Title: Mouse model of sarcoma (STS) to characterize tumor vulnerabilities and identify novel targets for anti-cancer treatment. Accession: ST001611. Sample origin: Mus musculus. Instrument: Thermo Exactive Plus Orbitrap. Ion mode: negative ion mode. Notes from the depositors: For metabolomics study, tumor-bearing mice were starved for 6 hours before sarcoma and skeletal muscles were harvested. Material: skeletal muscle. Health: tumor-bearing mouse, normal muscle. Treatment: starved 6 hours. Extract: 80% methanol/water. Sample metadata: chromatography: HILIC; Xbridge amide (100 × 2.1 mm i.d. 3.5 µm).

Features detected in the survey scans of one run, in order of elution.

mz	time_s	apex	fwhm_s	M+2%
136.950	498	1.3e4	13	-
270.003	498	1.2e4	7	-
100.968	498	1.1e4	14	-
280.104	500	1.6e5	7	-
236.993	500	6.0e4	20	-
370.174	500	3.2e4	5	-
317.147	500	3.2e4	5	-
117.004	500	2.9e4	16	-
283.142	500	2.6e4	5	-
134.973	500	2.3e4	15	-
167.983	500	1.7e4	16	-
161.013	500	1.3e4	9	-
274.141	501	1.4e5	7	-
382.136	501	9.2e4	5	-
258.182	501	7.5e4	10	-
241.094	501	3.4e4	6	-
288.132	501	2.8e4	12	-
443.141	501	2.3e4	12	-
227.005	501	1.9e4	16	-
118.041	501	1.5e4	16	-
345.058	502	3.4e5	6	-
383.089	502	1.0e5	6	-
207.089	502	7.7e4	5	-
408.166	502	7.5e4	5	-
367.111	502	7.0e4	5	-
137.036	502	5.8e4	17	-
350.114	502	4.5e4	5	-
573.147	502	4.4e4	7	-
146.025	502	3.7e4	32	-
334.126	503	2.0e5	7	-
485.129	503	1.5e5	6	-
163.099	503	1.5e5	6	-
266.088	503	1.2e5	9	-
366.119	503	1.1e5	8	-
503.178	503	6.4e4	6	-
126.056	503	6.0e4	35	-
284.081	503	5.1e4	9	-
356.158	503	4.4e4	9	-
164.083	503	4.4e4	8	-
380.135	504	3.1e5	8	-
422.181	504	2.0e5	8	-
499.144	504	1.8e5	7	-
381.127	504	1.7e5	8	-
517.193	504	1.1e5	6	-
151.051	504	8.4e4	8	-
587.163	504	6.6e4	7	-
233.074	504	6.5e4	9	-
383.537	504	5.6e4	7	-
161.083	504	1.9e4	7	-
158.082	504	1.6e4	49	-
141.012	504	1.4e4	13	-
133.010	504	1.3e4	12	-
397.104	505	1.7e5	8	-
253.130	505	1.2e5	7	-
178.099	505	8.4e4	7	-
426.162	505	7.5e4	7	-
729.270	505	5.9e4	3	-
561.229	505	4.4e4	6	-
119.811	505	4.1e4	5	-
743.287	507	3.2e5	5	-
563.184	507	2.2e5	6	-
514.299	507	8.1e4	6	-
411.129	507	5.1e4	8	-
256.237	507	4.4e4	65	-
169.075	507	3.6e4	6	-
294.192	507	3.1e4	11	-
375.049	507	3.1e4	6	-
323.097	508	2.5e5	11	-
341.109	508	1.5e5	7	-
161.046	508	1.2e5	7	-
217.119	508	1.1e5	6	-
295.072	508	1.0e5	7	-
126.031	508	9.9e4	66	-
383.120	508	7.6e4	6	-
394.185	508	6.6e4	11	-
425.130	508	5.9e4	5	-
601.139	508	5.2e4	7	-
194.057	508	5.1e4	8	-
279.095	508	4.9e4	7	-
305.069	508	4.4e4	19	-
277.070	508	4.3e4	7	-
402.116	508	4.2e4	8	-
339.072	508	4.0e4	8	-
521.126	508	3.9e4	7	-
221.067	508	3.9e4	5	-
382.129	508	3.7e4	5	-
215.010	508	3.5e4	62	-
343.100	508	3.3e4	9	-
364.130	508	3.3e4	8	-
256.105	508	2.7e4	6	-
301.089	509	4.2e4	6	-
412.146	509	3.9e4	6	-
250.080	509	3.1e4	6	-
259.141	509	2.8e4	6	-
238.982	509	2.6e4	25	-
339.041	509	2.0e4	5	-
445.018	509	1.8e4	21	-
321.130	509	1.7e4	15	-
135.045	509	1.6e4	25	-
173.016	509	1.6e4	10	-
135.019	509	1.5e4	8	-
145.062	510	1.6e5	28	-
480.184	510	1.2e5	7	-
239.017	510	7.6e4	12	-
148.063	510	4.0e4	9	-
274.153	510	2.3e4	5	-
268.086	510	2.1e4	5	-
508.013	510	1.8e4	16	-
236.065	510	1.7e4	26	-
340.127	510	1.4e4	5	-
401.130	510	8.8e3	15	-
111.009	511	7.5e4	9	-
195.051	511	5.9e4	10	-
161.011	511	4.6e4	29	-
178.945	511	4.6e4	8	-
155.010	511	3.9e4	8	-
369.022	511	3.1e4	24	-
425.117	511	2.5e4	12	-
263.976	511	2.4e4	23	-
115.040	511	2.3e4	27	-
180.941	511	2.1e4	7	-
173.009	511	1.8e4	9	-
157.087	511	1.8e4	51	-
238.990	511	1.6e4	23	-
381.056	511	1.5e4	7	-
431.142	511	1.5e4	10	-
122.985	511	1.3e4	12	-
217.989	511	1.3e4	9	-
169.046	511	1.3e4	9	-
174.088	511	1.2e4	18	-
324.093	511	1.2e4	8	-
165.019	511	1.1e4	22	-
258.039	511	1.1e4	20	-
168.999	511	8.9e3	24	-
387.118	511	8.7e3	11	-
287.148	511	8.3e3	7	-
144.111	511	8.3e3	21	-
221.060	513	1.3e5	9	-
296.123	513	5.3e4	8	-
216.929	513	5.3e4	25	-
746.287	513	2.3e4	5	-
448.005	513	2.3e4	23	-
236.948	513	2.1e4	23	-
264.474	513	2.0e4	23	-
372.119	513	1.9e4	7	-
301.081	513	1.9e4	7	-
220.179	513	1.6e4	24	-
307.080	513	1.4e4	11	-
506.992	513	1.4e4	24	-
259.008	513	1.4e4	17	-
120.017	513	1.3e4	26	-
152.044	513	1.3e4	23	-
162.011	513	1.1e4	24	-
123.902	513	1.1e4	24	-
125.011	513	1.1e4	24	-
362.051	513	1.1e4	21	-
272.150	513	1.0e4	20	-
160.019	513	1.0e4	21	-
479.033	513	9.9e3	8	-
527.956	513	8.9e3	21	-
138.020	513	8.7e3	24	-
122.025	513	8.5e3	23	-
102.056	513	8.4e3	24	-
180.067	513	8.4e3	21	-
281.249	513	7.9e3	20	-
244.167	514	7.4e4	10	-
246.146	514	3.6e4	7	-
153.067	514	2.8e4	12	-
189.088	514	2.0e4	8	-
985.503	514	1.8e4	7	-
341.026	514	1.7e4	22	-
985.671	514	1.5e4	7	-
327.182	514	1.4e4	25	-
118.952	514	1.4e4	24	-
141.011	514	1.3e4	7	-
216.992	514	1.1e4	21	-
163.008	514	1.1e4	21	-
130.051	514	1.0e4	23	-
271.117	514	1.0e4	7	-
193.100	514	1.0e4	23	-
120.012	514	9.8e3	15	-
201.016	514	8.8e3	20	-
252.103	515	8.1e4	7	-
178.960	515	4.1e4	24	-
176.949	515	3.4e4	21	-
302.147	515	3.2e4	7	-
331.163	515	2.5e4	7	-
198.918	515	2.3e4	25	-
985.588	515	2.2e4	7	-
152.927	515	1.6e4	20	-
158.127	515	1.6e4	23	-
160.977	515	1.6e4	26	-
909.771	515	1.5e4	6	-
910.003	515	1.5e4	7	-
307.151	515	1.4e4	10	-
136.950	515	1.4e4	21	-
120.067	515	8.7e3	7	-
212.065	515	8.5e3	21	-
260.125	517	1.1e5	11	-
132.982	517	1.0e5	25	-
